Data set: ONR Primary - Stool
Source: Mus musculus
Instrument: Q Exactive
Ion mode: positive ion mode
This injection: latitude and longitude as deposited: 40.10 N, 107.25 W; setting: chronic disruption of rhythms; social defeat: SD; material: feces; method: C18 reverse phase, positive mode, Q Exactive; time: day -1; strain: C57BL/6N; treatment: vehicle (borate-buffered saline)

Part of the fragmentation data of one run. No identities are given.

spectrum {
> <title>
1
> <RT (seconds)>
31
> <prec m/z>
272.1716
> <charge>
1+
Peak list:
56.0500 / 2;
60.0560 / 13;
70.0654 / 72;
72.0811 / 6;
84.0808 / 16;
86.0965 / 16;
112.0870 / 12;
115.0865 / 4;
116.0704 / 17;
117.0556 / 3;
120.1096 / 3;
128.0708 / 5;
128.1077 / 5;
140.0817 / 7;
157.1097 / 4;
158.0809 / 3;
158.0925 / 19;
173.0915 / 4;
175.1190 / 100;
180.0661 / 3;
180.1025 / 3;
193.1334 / 3;
195.1123 / 4;
208.0961 / 4;
212.1659 / 4;
254.1027 / 5;
255.1443 / 14;
272.1680 / 97
}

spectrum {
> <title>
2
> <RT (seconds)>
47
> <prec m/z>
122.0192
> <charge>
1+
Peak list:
55.9349 / 5;
60.9868 / 1;
62.9295 / 29;
67.0546 / 1;
71.9295 / 1;
72.9374 / 57;
76.0216 / 1;
78.9972 / 4;
79.0544 / 1;
80.0500 / 1;
80.9309 / 2;
80.9400 / 1;
80.9452 / 5;
81.0449 / 7;
90.9477 / 15;
93.0697 / 2;
94.0655 / 2;
95.0491 / 2;
97.0076 / 25;
99.0032 / 5;
99.9482 / 2;
103.9555 / 6;
104.0084 / 2;
108.9584 / 2;
113.9636 / 7;
116.9663 / 12;
122.0192 / 100
}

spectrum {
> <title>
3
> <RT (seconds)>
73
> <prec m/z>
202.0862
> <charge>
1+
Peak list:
84.9600 / 9;
113.9636 / 6;
174.8379 / 5;
179.0008 / 20;
184.0053 / 12;
184.0763 / 6;
200.0710 / 11;
202.0858 / 100
}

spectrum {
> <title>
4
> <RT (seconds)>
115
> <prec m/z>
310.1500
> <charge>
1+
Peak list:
100.0216 / 10;
146.0270 / 82;
187.0260 / 5;
310.1463 / 100
}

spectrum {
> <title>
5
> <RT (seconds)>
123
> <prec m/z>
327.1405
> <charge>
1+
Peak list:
67.9497 / 5;
70.0656 / 5;
123.0866 / 5;
194.1174 / 6;
222.1125 / 10;
278.2232 / 5;
279.0496 / 6;
327.1415 / 100
}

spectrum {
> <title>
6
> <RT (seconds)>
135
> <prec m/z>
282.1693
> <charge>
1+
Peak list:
50.0790 / 2;
57.0871 / 2;
84.0811 / 4;
147.0919 / 4;
148.0958 / 3;
188.0709 / 5;
212.1740 / 3;
282.1715 / 100
}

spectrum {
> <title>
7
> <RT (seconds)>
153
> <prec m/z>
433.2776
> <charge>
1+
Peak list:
58.9508 / 7;
59.0636 / 6;
59.9848 / 6;
70.0654 / 16;
72.0811 / 14;
86.0966 / 11;
91.9127 / 9;
151.1476 / 7;
433.2776 / 100
}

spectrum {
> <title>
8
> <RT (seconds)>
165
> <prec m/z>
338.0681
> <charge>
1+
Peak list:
72.9375 / 5;
81.0337 / 8;
84.0810 / 2;
90.9478 / 4;
154.9792 / 6;
172.9894 / 5;
182.9741 / 2;
189.0360 / 2;
193.0313 / 5;
196.9894 / 4;
211.0058 / 2;
225.1206 / 5;
237.0206 / 6;
253.0520 / 6;
255.0312 / 100;
273.0427 / 2;
297.0419 / 32;
315.0520 / 47;
333.0622 / 4
}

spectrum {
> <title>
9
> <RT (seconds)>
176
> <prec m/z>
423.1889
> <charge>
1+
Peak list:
65.8967 / 6;
70.0657 / 8;
86.0966 / 11;
183.1971 / 7;
263.1462 / 8;
301.1517 / 15;
423.1913 / 100
}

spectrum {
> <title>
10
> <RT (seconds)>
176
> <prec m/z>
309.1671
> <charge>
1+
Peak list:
72.9978 / 1;
73.9234 / 1;
84.0807 / 2;
95.0495 / 2;
196.0709 / 3;
206.1908 / 1;
291.1559 / 3;
309.1661 / 100
}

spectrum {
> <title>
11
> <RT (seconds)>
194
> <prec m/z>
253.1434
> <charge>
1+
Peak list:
81.0699 / 30;
93.0700 / 25;
95.0491 / 9;
95.0857 / 19;
97.0645 / 9;
105.0701 / 25;
107.0855 / 20;
109.0648 / 25;
113.0596 / 10;
119.0855 / 13;
121.0649 / 76;
123.0436 / 8;
123.0806 / 7;
127.0753 / 11;
135.0805 / 11;
139.0754 / 58;
143.0860 / 8;
145.1013 / 7;
147.1169 / 29;
161.1330 / 19;
171.1176 / 20;
175.1117 / 25;
189.1273 / 27;
193.1223 / 56;
199.1114 / 48;
217.1223 / 100;
235.1326 / 45;
253.1410 / 54
}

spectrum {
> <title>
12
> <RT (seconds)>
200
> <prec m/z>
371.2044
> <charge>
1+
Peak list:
65.9590 / 4;
282.2203 / 4;
353.1938 / 8;
371.2039 / 100
}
